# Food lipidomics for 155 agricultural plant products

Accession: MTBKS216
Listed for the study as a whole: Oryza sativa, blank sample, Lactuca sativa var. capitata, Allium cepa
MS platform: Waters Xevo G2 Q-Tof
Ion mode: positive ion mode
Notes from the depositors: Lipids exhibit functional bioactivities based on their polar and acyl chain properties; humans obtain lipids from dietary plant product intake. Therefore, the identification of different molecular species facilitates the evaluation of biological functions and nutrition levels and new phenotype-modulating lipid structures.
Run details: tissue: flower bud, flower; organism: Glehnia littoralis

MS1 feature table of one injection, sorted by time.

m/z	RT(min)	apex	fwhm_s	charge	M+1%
196.996	1.49	3.0e2	2	-	-
439.204	1.50	7.6e2	2	-	-
400.206	1.50	6.4e2	1	-	-
303.096	1.50	4.9e2	2	-	-
197.002	1.50	3.8e2	5	-	-
576.370	1.50	5.3e2	2	-	-
202.170	1.50	2.8e2	2	-	-
301.218	1.50	1.7e3	2	-	-
188.958	1.50	6.5e2	5	-	-
182.991	1.50	2.8e2	4	-	-
147.939	1.51	4.1e2	3	-	-
149.026	1.51	6.8e2	5	-	-
129.105	1.51	4.6e2	4	-	-
617.391	1.51	3.3e2	2	-	-
285.190	1.51	2.5e2	3	-	-
135.119	1.52	5.3e2	5	-	-
149.092	1.52	4.8e2	1	-	-
191.178	1.52	4.7e2	2	-	-
383.191	1.52	1.3e3	2	-	-
203.038	1.52	1.1e3	2	-	-
203.182	1.52	5.1e2	6	-	-
247.065	1.52	3.9e2	2	-	-
400.210	1.52	3.1e2	3	-	-
279.226	1.53	3.0e2	2	-	-
111.120	1.53	2.8e2	1	-	-
369.170	1.53	1.4e3	5	-	-
201.165	1.53	1.3e3	4	-	-
128.107	1.53	4.8e2	2	-	-
182.987	1.53	3.6e2	3	-	-
191.185	1.53	3.6e2	2	-	-
301.216	1.53	1.6e3	2	1	30
147.934	1.53	9.4e2	2	-	-
409.275	1.53	5.6e2	2	-	-
159.118	1.53	4.8e2	4	-	-
370.166	1.53	3.8e2	4	-	-
188.960	1.54	8.2e2	6	-	-
170.128	1.54	6.3e2	2	-	-
353.176	1.54	5.3e2	5	-	-
414.217	1.54	4.4e2	1	-	-
247.060	1.54	4.4e2	2	-	-
